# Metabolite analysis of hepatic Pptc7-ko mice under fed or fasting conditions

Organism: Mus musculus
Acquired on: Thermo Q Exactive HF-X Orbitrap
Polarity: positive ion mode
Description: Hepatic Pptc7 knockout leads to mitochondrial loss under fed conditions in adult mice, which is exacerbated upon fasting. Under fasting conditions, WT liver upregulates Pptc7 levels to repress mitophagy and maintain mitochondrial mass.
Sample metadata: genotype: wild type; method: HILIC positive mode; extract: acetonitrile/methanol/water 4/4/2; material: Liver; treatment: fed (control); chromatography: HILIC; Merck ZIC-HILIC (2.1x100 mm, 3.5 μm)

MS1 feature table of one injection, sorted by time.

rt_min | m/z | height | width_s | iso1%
8.01 | 124.087 | 1.8e6 | 7 | 7
8.01 | 118.086 | 1.0e6 | 3 | -
8.01 | 384.274 | 9.2e5 | 4 | 23
8.01 | 361.273 | 8.1e5 | 3 | -
8.01 | 426.357 | 7.1e5 | 10 | 37
8.01 | 400.342 | 6.8e5 | 10 | 25
8.01 | 214.942 | 4.3e5 | 4 | -
8.01 | 196.865 | 3.0e5 | 8 | -
8.02 | 184.073 | 1.4e6 | 5 | -
8.05 | 198.010 | 1.7e6 | 7 | 6
8.05 | 156.984 | 5.4e5 | 7 | -
8.06 | 442.352 | 1.7e6 | 3 | 31
8.06 | 552.402 | 7.7e5 | 3 | -
8.06 | 711.069 | 6.8e5 | 4 | -
8.06 | 444.368 | 5.1e5 | 3 | 30
8.06 | 300.216 | 4.6e5 | 4 | -
8.06 | 717.060 | 3.3e5 | 4 | -
8.07 | 713.066 | 6.7e5 | 4 | -
8.07 | 715.063 | 5.4e5 | 4 | -
8.07 | 137.046 | 4.3e5 | 6 | -
8.07 | 550.386 | 3.7e5 | 3 | -
8.08 | 111.092 | 1.3e6 | 6 | -
8.08 | 566.321 | 6.2e5 | 4 | -
8.08 | 538.386 | 5.7e5 | 4 | 26
8.08 | 147.076 | 4.1e5 | 5 | -
8.09 | 440.336 | 1.1e6 | 3 | 24
8.09 | 118.086 | 1.1e6 | 3 | -
8.09 | 602.349 | 9.1e5 | 3 | -
8.09 | 200.007 | 6.6e5 | 7 | -
8.10 | 220.118 | 2.2e6 | 6 | 10
8.10 | 415.211 | 7.3e5 | 9 | -
8.10 | 69.045 | 3.2e5 | 15 | -
8.11 | 358.258 | 3.8e6 | 3 | 20
8.11 | 574.316 | 1.9e6 | 2 | 29
8.11 | 136.062 | 1.8e6 | 26 | -
8.11 | 202.143 | 1.6e6 | 3 | 13
8.11 | 152.070 | 1.4e6 | 5 | -
8.11 | 598.316 | 1.4e6 | 2 | 46
8.11 | 305.160 | 1.2e6 | 3 | 21
8.11 | 114.066 | 1.1e6 | 30 | -
8.11 | 233.113 | 7.8e5 | 2 | -
8.11 | 168.076 | 3.3e5 | 5 | -
8.11 | 438.321 | 3.2e5 | 2 | -
8.11 | 398.289 | 3.2e5 | 3 | -
8.12 | 510.355 | 3.7e6 | 3 | 32
8.12 | 708.510 | 2.4e6 | 3 | 53
8.12 | 274.273 | 1.3e6 | 17 | -
8.12 | 412.305 | 9.8e5 | 3 | 35
8.12 | 723.512 | 8.5e5 | 20 | -
8.12 | 230.247 | 8.2e5 | 5 | -
8.12 | 460.268 | 6.5e5 | 3 | 40
8.12 | 532.336 | 6.4e5 | 3 | -
8.12 | 600.280 | 5.9e5 | 2 | -
8.12 | 372.310 | 5.5e5 | 10 | -
8.12 | 102.092 | 5.4e5 | 6 | -
8.12 | 360.274 | 4.9e5 | 3 | -
8.12 | 229.154 | 4.2e5 | 23 | -
8.12 | 279.647 | 4.1e5 | 2 | -
8.12 | 342.336 | 4.0e5 | 33 | -
8.12 | 302.305 | 3.8e5 | 13 | -
8.12 | 562.326 | 3.5e5 | 3 | -
8.12 | 189.123 | 3.2e5 | 5 | -
8.12 | 310.200 | 3.1e5 | 3 | -
8.13 | 558.294 | 1.6e6 | 2 | 28
8.13 | 527.312 | 7.8e5 | 2 | 59
8.13 | 508.341 | 6.4e5 | 3 | 27
8.13 | 211.012 | 6.2e5 | 5 | -
8.13 | 618.306 | 5.4e5 | 2 | -
8.13 | 242.099 | 4.4e5 | 4 | -
8.13 | 356.242 | 4.1e5 | 3 | -
8.13 | 384.274 | 3.5e5 | 5 | -
8.13 | 570.262 | 3.0e5 | 3 | -
8.14 | 594.307 | 2.7e6 | 3 | 28
8.14 | 386.289 | 2.1e6 | 3 | 16
8.14 | 576.280 | 2.0e6 | 3 | 29
8.14 | 515.312 | 1.9e6 | 2 | 58
8.14 | 603.296 | 1.7e6 | 3 | 21
8.14 | 459.247 | 1.3e6 | 3 | 28
8.14 | 578.329 | 1.2e6 | 3 | 36
8.14 | 991.671 | 9.7e5 | 2 | -
8.14 | 554.392 | 9.4e5 | 3 | -
8.14 | 497.057 | 7.8e5 | 3 | -
8.14 | 624.323 | 7.0e5 | 3 | -
8.14 | 478.330 | 6.7e5 | 3 | -
8.14 | 540.305 | 6.5e5 | 2 | -
8.14 | 507.323 | 6.5e5 | 3 | 98
8.14 | 495.613 | 4.5e5 | 3 | -
8.14 | 286.201 | 4.4e5 | 3 | -
8.14 | 621.303 | 4.2e5 | 4 | -
8.14 | 350.186 | 3.9e5 | 3 | -
8.14 | 453.166 | 3.6e5 | 7 | -
8.14 | 844.524 | 3.1e5 | 6 | 66
8.14 | 275.110 | 3.0e5 | 5 | -
8.14 | 516.305 | 3.1e6 | 3 | 28
8.14 | 600.325 | 2.7e6 | 3 | 34
8.14 | 288.160 | 1.1e6 | 3 | 27
8.14 | 616.289 | 9.3e5 | 3 | -
8.14 | 207.112 | 6.9e5 | 9 | -
8.14 | 701.408 | 4.1e5 | 4 | 41
8.14 | 363.162 | 3.1e5 | 5 | -
8.16 | 473.264 | 1.8e6 | 15 | 28
8.16 | 804.550 | 1.6e6 | 4 | 42
8.16 | 482.323 | 1.6e6 | 3 | 26
8.16 | 685.434 | 1.4e6 | 20 | 64
8.16 | 388.305 | 8.9e5 | 4 | 22
8.16 | 284.972 | 7.8e5 | 55 | -
8.16 | 832.581 | 6.8e5 | 4 | 53
8.16 | 796.524 | 6.5e5 | 4 | -
8.16 | 120.966 | 6.0e5 | 60 | -
8.16 | 132.084 | 5.8e5 | 4 | -
8.16 | 583.324 | 5.7e5 | 3 | -
8.16 | 504.306 | 4.5e5 | 2 | -
8.16 | 437.192 | 4.0e5 | 7 | -
8.16 | 508.376 | 3.9e5 | 2 | -
8.16 | 510.391 | 3.8e5 | 2 | -
8.16 | 98.097 | 3.7e5 | 6 | -
8.16 | 778.534 | 3.5e5 | 6 | -
8.16 | 560.263 | 3.1e5 | 2 | -
8.17 | 135.003 | 8.4e5 | 13 | -
8.17 | 202.969 | 7.9e5 | 59 | -
8.17 | 398.241 | 6.4e5 | 14 | -
8.17 | 70.066 | 3.3e5 | 10 | -
8.17 | 228.021 | 3.2e5 | 13 | -
8.17 | 105.996 | 3.1e5 | 26 | -
8.18 | 217.154 | 1.2e6 | 4 | 12
8.18 | 130.097 | 9.7e5 | 4 | -
8.18 | 100.087 | 4.5e5 | 23 | -
8.18 | 225.207 | 4.0e5 | 23 | -
8.19 | 468.308 | 7.1e5 | 4 | 25
8.20 | 482.360 | 1.4e6 | 3 | 22
8.20 | 125.107 | 9.1e5 | 17 | -
8.20 | 504.341 | 3.6e5 | 4 | -
8.21 | 103.055 | 9.5e5 | 8 | -
8.21 | 144.081 | 7.7e5 | 8 | -
8.21 | 118.065 | 6.7e5 | 8 | -
8.21 | 286.036 | 5.1e5 | 6 | -
8.21 | 226.024 | 5.0e5 | 6 | -
8.21 | 292.053 | 4.4e5 | 6 | -
8.21 | 368.039 | 4.2e5 | 7 | -
8.21 | 327.062 | 3.5e5 | 6 | -
8.21 | 107.049 | 3.1e5 | 7 | -
8.22 | 132.084 | 3.0e6 | 7 | 6
8.22 | 172.133 | 2.6e6 | 8 | 10
8.23 | 192.159 | 9.6e5 | 4 | -
8.23 | 165.102 | 3.1e5 | 5 | -
8.24 | 780.550 | 3.9e6 | 3 | 47
8.24 | 828.550 | 2.1e6 | 2 | 48
8.24 | 796.523 | 9.0e5 | 2 | 46
8.24 | 79.990 | 8.0e5 | 30 | -
8.24 | 844.524 | 5.1e5 | 3 | -
8.24 | 820.523 | 3.9e5 | 2 | -
8.25 | 204.105 | 2.0e6 | 7 | 9
8.25 | 160.133 | 3.4e5 | 6 | -
8.26 | 74.097 | 2.6e6 | 21 | 5
8.26 | 570.282 | 4.3e5 | 10 | 37
8.27 | 162.008 | 4.0e5 | 9 | -
8.28 | 124.087 | 1.4e6 | 12 | 8
8.28 | 148.079 | 4.0e5 | 6 | -
8.28 | 156.954 | 3.4e5 | 4 | -
8.29 | 526.313 | 6.2e5 | 4 | 26
8.30 | 100.112 | 5.5e5 | 8 | -
8.31 | 117.102 | 8.7e5 | 5 | -
8.31 | 796.523 | 6.4e5 | 2 | -
8.31 | 560.262 | 3.6e5 | 4 | -
8.32 | 87.100 | 6.5e5 | 6 | -
8.33 | 282.167 | 3.8e5 | 4 | -
8.34 | 157.133 | 1.7e6 | 10 | 9
8.34 | 107.967 | 8.6e5 | 63 | -
8.34 | 112.112 | 8.1e5 | 20 | 9
8.35 | 101.071 | 1.0e6 | 12 | -
8.35 | 240.109 | 7.5e5 | 7 | 12
8.35 | 305.160 | 5.1e5 | 5 | -
8.35 | 262.091 | 4.9e5 | 7 | -
8.35 | 85.077 | 4.4e5 | 6 | -
8.36 | 156.113 | 1.1e6 | 16 | 10
8.36 | 334.054 | 8.2e5 | 9 | -
8.36 | 148.993 | 7.3e5 | 65 | -
8.36 | 170.128 | 7.3e5 | 18 | -
8.36 | 294.169 | 7.2e5 | 3 | -
8.36 | 146.117 | 6.3e5 | 12 | -
8.36 | 166.089 | 4.3e5 | 7 | -
8.36 | 416.057 | 4.0e5 | 7 | -
8.36 | 332.242 | 3.2e5 | 3 | -
8.36 | 318.077 | 3.0e5 | 7 | -
8.37 | 386.866 | 1.1e6 | 3 | 57
8.37 | 97.076 | 4.5e5 | 60 | -
8.37 | 255.118 | 4.2e5 | 5 | -
8.38 | 173.128 | 2.3e6 | 6 | 9
8.38 | 293.078 | 1.5e6 | 7 | 10
8.38 | 258.068 | 7.8e5 | 7 | -
8.38 | 271.096 | 5.2e5 | 4 | -
8.38 | 329.142 | 4.0e5 | 4 | -
8.38 | 133.099 | 3.7e5 | 6 | -
8.39 | 74.072 | 3.8e6 | 4 | -
8.39 | 750.520 | 1.8e6 | 4 | 53
8.39 | 217.092 | 1.5e6 | 7 | 11
8.39 | 192.159 | 1.4e6 | 3 | -
8.39 | 316.211 | 9.9e5 | 4 | 21
8.39 | 192.039 | 7.7e5 | 7 | -
8.39 | 277.100 | 6.6e5 | 7 | -
